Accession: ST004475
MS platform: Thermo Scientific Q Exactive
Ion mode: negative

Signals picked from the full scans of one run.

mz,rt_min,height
118.918,1.05,1.1e6
160.935,1.07,2.0e6
159.939,1.07,6.5e5
99.926,1.07,4.1e5
158.939,1.10,1.1e6
116.929,1.11,2.7e6
91.022,1.12,1.6e6
698.286,1.12,1.1e6
225.025,1.12,8.9e5
165.041,1.13,1.6e7
149.009,1.13,2.9e6
240.059,1.13,2.7e6
695.312,1.13,2.5e6
489.277,1.13,1.4e6
225.062,1.13,6.4e5
445.353,1.13,5.0e5
387.097,1.13,4.4e5
166.040,1.14,1.7e6
420.297,1.14,1.1e6
457.226,1.14,9.5e5
521.082,1.14,4.4e5
150.009,1.14,3.4e5
473.282,1.15,5.5e6
314.078,1.15,2.1e6
429.195,1.15,2.0e6
91.022,1.15,1.9e6
417.047,1.15,8.8e5
146.966,1.15,7.5e5
437.240,1.15,7.1e5
415.306,1.15,4.3e5
140.963,1.15,4.3e5
455.191,1.15,3.8e5
389.291,1.16,2.6e8
417.322,1.16,1.3e8
313.079,1.16,1.2e7
434.266,1.16,3.2e6
393.278,1.16,2.5e6
389.536,1.16,1.9e6
447.064,1.16,1.9e6
403.306,1.16,1.5e6
417.594,1.16,9.5e5
392.265,1.16,7.9e5
461.348,1.16,5.9e5
421.227,1.16,4.9e5
388.156,1.16,4.2e5
376.279,1.16,3.7e5
672.137,1.16,3.6e5
413.272,1.16,3.4e5
365.246,1.17,4.3e6
325.184,1.17,2.5e6
666.536,1.17,2.0e6
431.301,1.17,1.2e6
694.567,1.17,1.2e6
339.200,1.17,1.2e6
491.359,1.17,8.1e5
93.001,1.17,7.4e5
371.066,1.17,7.1e5
433.066,1.17,5.0e5
427.287,1.17,4.2e5
239.060,1.18,1.7e7
667.532,1.18,8.2e6
695.563,1.18,4.9e6
297.047,1.18,2.1e6
265.148,1.18,1.1e6
723.595,1.18,8.6e5
298.047,1.18,4.1e5
250.145,1.18,4.0e5
223.028,1.19,9.5e6
311.169,1.19,2.7e6
463.328,1.19,2.5e6
433.317,1.19,2.0e6
389.043,1.19,1.7e6
840.576,1.19,1.6e6
375.275,1.19,1.5e6
403.270,1.19,1.3e6
361.260,1.19,1.2e6
305.216,1.19,9.3e5
359.048,1.19,8.1e5
864.575,1.19,3.9e5
404.309,1.19,3.5e5
473.218,1.20,3.6e6
374.245,1.20,3.4e6
291.200,1.20,3.1e6
373.045,1.20,2.5e6
224.028,1.20,1.3e6
297.153,1.20,1.1e6
435.269,1.20,9.0e5
816.576,1.20,6.5e5
361.187,1.20,5.4e5
445.199,1.20,4.5e5
233.155,1.20,4.1e5
277.184,1.21,6.6e6
641.572,1.21,2.1e6
389.047,1.21,1.2e6
315.137,1.21,9.7e5
311.296,1.21,8.0e5
417.599,1.21,5.7e5
283.264,1.22,6.6e7
411.068,1.22,2.3e7
613.541,1.22,5.9e6
